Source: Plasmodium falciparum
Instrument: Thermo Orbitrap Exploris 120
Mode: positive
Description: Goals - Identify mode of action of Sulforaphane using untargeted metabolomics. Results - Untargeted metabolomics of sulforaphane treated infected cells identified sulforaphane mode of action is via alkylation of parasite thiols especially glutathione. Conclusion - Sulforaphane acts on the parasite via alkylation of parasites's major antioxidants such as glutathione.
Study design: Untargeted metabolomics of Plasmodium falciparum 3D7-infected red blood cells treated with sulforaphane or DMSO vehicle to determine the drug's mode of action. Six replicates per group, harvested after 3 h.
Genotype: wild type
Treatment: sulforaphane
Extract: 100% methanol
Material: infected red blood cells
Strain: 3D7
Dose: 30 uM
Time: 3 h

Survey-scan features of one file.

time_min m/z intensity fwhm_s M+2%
2.43 636.557 4.0e6 25 -
2.43 680.482 3.8e6 14 12
2.43 663.454 2.8e6 13 -
2.45 740.523 7.9e6 87 -
2.45 728.523 3.1e6 32 -
2.45 804.554 2.9e6 16 -
2.46 782.570 8.7e7 37 -
2.46 780.554 4.1e7 21 -
2.46 806.570 2.5e7 25 -
2.46 834.601 8.9e6 39 -
2.46 738.507 5.5e6 27 -
2.46 714.507 4.8e6 67 -
2.46 832.585 4.6e6 19 -
2.46 86.953 4.1e6 37 -
2.46 764.523 3.3e6 49 -
2.46 752.524 2.4e6 16 -
2.48 808.585 5.5e7 39 -
2.48 756.554 4.0e7 37 -
2.48 754.539 5.1e6 25 -
2.48 796.586 3.1e6 45 -
2.48 89.843 2.5e6 35 -
2.49 730.539 1.2e7 39 -
2.49 770.570 4.7e6 100 -
2.52 795.573 2.7e6 53 -
2.52 700.219 2.5e6 31 -
2.54 704.523 3.9e6 57 -
2.55 689.536 3.9e6 16 -
2.55 667.321 3.8e6 6 -
2.55 700.442 2.9e6 28 -
2.57 758.570 1.7e8 59 -
2.57 784.585 7.1e7 76 -
2.57 732.554 7.0e7 59 -
2.57 84.286 8.1e6 68 -
2.57 675.871 4.9e6 9 -
2.57 84.398 3.7e6 58 -
2.57 741.526 3.4e6 94 -
2.57 81.396 3.3e6 58 -
2.57 87.177 3.2e6 38 -
2.57 641.406 2.4e6 24 -
2.60 623.295 3.2e6 21 -
2.60 632.201 3.1e6 18 -
2.60 641.107 3.1e6 8 -
2.60 651.301 2.7e6 15 -
2.61 656.416 4.4e6 21 -
2.61 794.569 4.4e6 118 -
2.61 636.503 3.8e6 15 -
2.61 664.420 3.8e6 5 -
2.61 645.409 3.5e6 10 -
2.61 685.654 3.3e6 9 -
2.61 715.005 3.0e6 23 -
2.61 689.234 2.9e6 10 -
2.61 670.756 2.9e6 15 -
2.61 676.095 2.8e6 14 -
2.61 627.899 2.7e6 15 -
2.63 742.539 7.3e6 118 -
2.63 680.429 4.6e6 19 -
2.63 636.704 3.0e6 24 -
2.63 640.405 3.0e6 8 -
2.63 662.719 2.7e6 6 -
2.63 693.738 2.6e6 17 -
2.63 685.233 2.5e6 20 -
2.64 658.416 4.7e6 23 -
2.64 667.221 4.3e6 14 -
2.64 654.214 3.9e6 21 -
2.64 675.648 3.4e6 4 -
2.64 690.435 3.3e6 16 -
2.64 636.603 3.2e6 12 -
2.66 676.126 4.7e6 22 -
2.66 676.026 3.4e6 20 -
2.66 695.327 2.5e6 23 -
2.66 671.202 2.5e6 8 -
2.66 658.315 2.4e6 24 -
2.67 773.589 4.5e6 93 -
2.67 627.798 3.2e6 11 -
2.67 685.766 2.9e6 16 -
2.67 760.630 2.8e6 15 -
2.67 666.310 2.6e6 16 -
2.67 631.900 2.4e6 12 -
2.69 640.906 4.1e6 27 -
2.69 663.120 3.9e6 7 -
2.69 654.013 3.9e6 16 -
2.69 684.932 3.8e6 11 -
2.69 632.000 3.6e6 6 -
2.69 689.435 3.3e6 22 -
2.69 743.542 3.3e6 117 -
2.69 695.438 3.2e6 16 -
2.69 671.091 3.0e6 15 -
2.69 684.832 2.9e6 11 -
2.69 654.414 2.9e6 10 -
2.69 661.307 2.7e6 22 -
2.69 690.769 2.6e6 11 -
2.69 636.221 2.4e6 20 -
2.71 766.538 8.0e6 95 -
2.71 658.617 4.9e6 13 -
2.71 641.006 4.8e6 7 -
2.71 671.724 4.8e6 19 -
2.71 649.811 4.3e6 24 -
2.71 671.624 3.5e6 13 -
2.71 715.117 3.4e6 6 -
2.71 632.401 3.3e6 15 -
2.71 700.330 3.0e6 12 -
2.71 652.412 2.8e6 11 -
2.71 670.868 2.8e6 16 -
2.71 656.304 2.8e6 21 -
2.71 720.121 2.8e6 15 -
2.71 700.553 2.6e6 13 -
2.71 623.395 2.6e6 5 -
2.71 744.468 2.4e6 9 -
2.72 671.924 5.3e6 8 -
2.72 649.912 4.8e6 16 -
2.72 636.403 4.5e6 24 -
2.72 685.133 3.3e6 11 -
2.72 680.651 3.0e6 18 -
2.72 645.208 2.9e6 19 -
2.74 645.308 6.2e6 8 -
2.74 662.919 5.3e6 12 -
2.74 665.977 4.1e6 11 -
2.74 680.731 3.7e6 5 -
2.74 658.717 3.7e6 16 -
2.74 648.319 3.3e6 8 -
2.74 662.819 3.2e6 15 -
2.74 667.522 3.1e6 17 -
2.74 690.658 3.1e6 5 -
2.74 705.222 2.9e6 10 -
2.74 627.698 2.8e6 16 -
2.74 658.817 2.6e6 6 -
2.75 772.585 1.0e7 98 -
2.75 836.616 6.7e6 108 -
2.75 654.114 4.3e6 20 -
2.75 658.516 4.2e6 9 -
2.75 661.085 3.8e6 6 -
2.75 680.763 3.4e6 12 -
2.75 667.120 3.4e6 11 -
2.75 644.408 3.2e6 23 -
2.75 645.108 3.0e6 13 -
2.75 650.113 2.6e6 7 -
2.75 646.520 2.6e6 19 -
2.75 690.507 2.6e6 97 -
2.75 693.636 2.4e6 5 -
2.77 632.101 3.8e6 11 -
2.77 721.558 3.8e6 87 -
2.77 640.805 3.8e6 17 -
2.77 685.544 3.7e6 14 -
2.77 685.032 3.4e6 14 -
2.77 695.550 3.0e6 24 -
2.77 680.986 2.9e6 7 -
2.77 689.334 2.7e6 34 -
2.77 640.705 2.6e6 25 -
2.78 810.601 1.9e7 107 -
2.78 706.539 1.4e7 76 -
2.78 680.630 4.3e6 22 -
2.78 666.087 3.7e6 19 -
2.78 675.983 3.5e6 22 -
2.78 685.432 2.5e6 24 -
2.80 680.874 4.7e6 6 -
2.80 667.422 4.6e6 25 -
2.80 670.979 4.2e6 13 -
2.80 649.610 3.8e6 16 -
2.80 649.510 3.3e6 20 -
2.80 656.193 3.0e6 6 -
2.81 676.227 4.3e6 17 -
2.81 645.509 2.8e6 24 -
2.81 724.679 2.8e6 8 -
2.81 690.547 2.7e6 6 -
2.81 648.410 2.7e6 20 -
2.81 689.636 2.6e6 30 -
2.81 660.417 2.4e6 13 -
2.83 84.510 2.7e7 25 -
2.83 671.825 4.5e6 9 -
2.83 663.019 4.2e6 23 -
2.83 654.315 4.2e6 5 -
2.83 661.196 3.9e6 13 -
2.84 627.598 2.6e6 24 -
2.86 649.711 4.4e6 23 -
2.86 676.327 3.7e6 5 -
2.86 710.226 3.2e6 18 -
2.87 707.542 6.6e6 74 -
2.87 760.548 4.5e6 55 -
2.87 667.623 2.5e6 25 -
2.89 720.555 9.3e6 75 -
2.89 716.523 8.7e6 114 -
2.89 730.574 3.3e6 116 -
2.89 701.560 2.8e6 54 -
2.90 746.570 3.5e7 161 -
2.90 760.539 4.9e6 109 -
2.93 202.078 7.2e6 84 -
2.93 675.544 2.4e6 55 -
2.95 837.620 4.0e6 108 -
2.95 87.512 2.4e6 46 -
2.96 811.604 9.9e6 108 -
2.98 786.601 1.1e8 126 -
2.98 87.401 4.9e6 62 -
2.98 813.620 4.1e6 131 -
2.98 717.526 4.0e6 120 -
2.99 760.585 6.2e8 119 13
2.99 84.510 2.9e7 15 -
2.99 747.573 1.6e7 161 -
2.99 84.622 1.4e7 34 -
2.99 84.733 3.5e6 114 -
3.04 760.631 4.3e6 66 -
